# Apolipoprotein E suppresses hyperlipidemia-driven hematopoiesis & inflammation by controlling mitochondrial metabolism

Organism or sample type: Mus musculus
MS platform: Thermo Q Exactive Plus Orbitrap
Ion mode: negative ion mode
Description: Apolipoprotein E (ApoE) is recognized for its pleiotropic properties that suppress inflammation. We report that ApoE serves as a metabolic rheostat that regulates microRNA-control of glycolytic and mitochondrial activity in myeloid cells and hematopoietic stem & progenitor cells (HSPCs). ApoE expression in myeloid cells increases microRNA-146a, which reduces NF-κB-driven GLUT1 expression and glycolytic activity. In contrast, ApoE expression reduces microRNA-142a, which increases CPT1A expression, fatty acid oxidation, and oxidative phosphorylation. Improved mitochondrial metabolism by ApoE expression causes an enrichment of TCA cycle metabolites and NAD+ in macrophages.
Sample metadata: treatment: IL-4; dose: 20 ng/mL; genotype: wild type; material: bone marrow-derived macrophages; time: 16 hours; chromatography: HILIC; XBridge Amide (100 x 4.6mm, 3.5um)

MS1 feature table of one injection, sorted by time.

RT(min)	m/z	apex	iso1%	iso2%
10.38	417.0378	1.7e5	-	-
10.41	140.6702	4.0e5	-	-
10.41	249.0472	3.4e5	-	-
10.41	228.0625	3.0e5	-	-
10.41	125.0358	2.6e5	-	-
10.41	111.0201	1.9e5	-	-
10.41	217.0121	1.5e5	-	-
10.43	801.0926	1.4e6	29	-
10.43	203.0208	5.5e5	-	-
10.43	559.1242	4.0e5	-	-
10.43	413.0538	4.0e5	-	-
10.43	641.1287	3.9e5	-	-
10.43	840.0735	3.7e5	-	-
10.43	808.1417	3.4e5	-	-
10.43	184.0592	3.4e5	-	-
10.43	489.0489	2.9e5	-	-
10.43	115.0038	2.8e5	-	-
10.43	758.0696	2.7e5	-	-
10.43	205.0179	2.6e5	-	-
10.43	140.9825	2.4e5	-	-
10.43	325.0426	2.3e5	-	-
10.43	61.6776	1.7e5	-	-
10.46	480.1235	1.4e6	25	-
10.46	562.1279	1.2e6	-	-
10.46	644.1320	6.4e5	36	-
10.46	395.1169	5.8e5	-	-
10.46	883.0977	5.7e5	-	-
10.46	477.1199	4.4e5	-	-
10.46	146.0590	4.3e5	-	-
10.46	726.1367	4.0e5	-	-
10.46	723.1328	3.5e5	-	-
10.46	407.0460	3.2e5	-	-
10.46	571.0528	3.0e5	-	-
10.46	509.0218	2.5e5	-	-
10.46	367.0280	2.4e5	-	-
10.46	653.0588	2.3e5	-	-
10.49	242.0802	6.6e5	-	-
10.49	109.0409	6.2e5	-	-
10.49	449.0305	2.2e5	-	-
10.49	285.0242	2.0e5	-	-
10.49	157.1235	1.9e5	-	-
10.51	331.0505	2.9e5	-	-
10.51	141.1075	1.5e5	-	-
10.54	112.0518	1.4e6	-	-
10.54	195.0515	7.1e5	-	-
10.54	317.1205	4.5e5	-	-
10.54	272.0866	3.3e5	-	-
10.54	141.9557	1.4e5	-	-
10.57	140.2427	6.6e5	-	-
10.57	131.0464	4.0e5	-	-
10.57	304.8802	3.3e5	-	-
10.57	141.3666	3.0e5	-	-
10.57	103.0038	2.8e5	-	-
10.57	226.0281	2.2e5	-	-
10.57	662.0145	1.7e5	-	-
10.57	651.0120	1.1e5	-	-
10.57	112.9224	9.1e4	-	-
10.60	467.0143	1.4e6	-	-
10.60	549.0162	1.1e6	-	-
10.60	235.0203	8.1e5	-	-
10.60	73.0297	7.4e5	-	-
10.60	514.0512	6.6e5	-	-
10.60	713.0272	6.3e5	70	-
10.60	213.0386	5.2e5	-	-
10.60	139.0015	5.1e5	-	-
10.60	795.0322	4.8e5	76	-
10.60	317.0234	4.8e5	-	-
10.60	222.8936	4.7e5	-	-
10.60	153.0173	4.4e5	-	-
10.60	596.0557	4.4e5	-	-
10.60	673.0324	3.9e5	-	-
10.60	318.0690	3.6e5	-	-
10.60	481.0299	2.8e5	-	-
10.60	302.5683	2.8e5	-	-
10.60	563.0349	2.6e5	-	-
10.60	223.0381	2.5e5	-	-
10.60	140.6107	1.9e5	-	-
10.60	256.2370	1.6e5	-	-
10.62	350.0452	1.0e6	-	-
10.62	631.0232	9.6e5	-	-
10.62	236.0654	9.0e5	-	-
10.62	472.0379	4.5e5	-	-
10.62	755.0391	3.7e5	-	-
10.62	837.0444	3.0e5	-	-
10.62	222.9830	2.9e5	-	-
10.62	171.1028	2.3e5	-	-
10.62	179.0566	2.1e5	-	-
10.62	400.0720	2.0e5	-	-
10.62	213.0495	1.9e5	-	-
10.62	691.1912	1.6e5	-	-
10.65	140.9995	1.2e6	-	-
10.65	268.0415	9.9e5	-	-
10.65	432.0485	8.7e5	-	-
10.65	305.0000	6.0e5	-	-
10.65	223.1486	4.9e5	-	-
10.65	386.9931	4.8e5	-	-
10.65	674.5442	4.4e5	-	-
10.65	678.0621	3.6e5	-	-
10.65	305.2296	3.5e5	-	-
10.65	305.1704	3.1e5	-	-
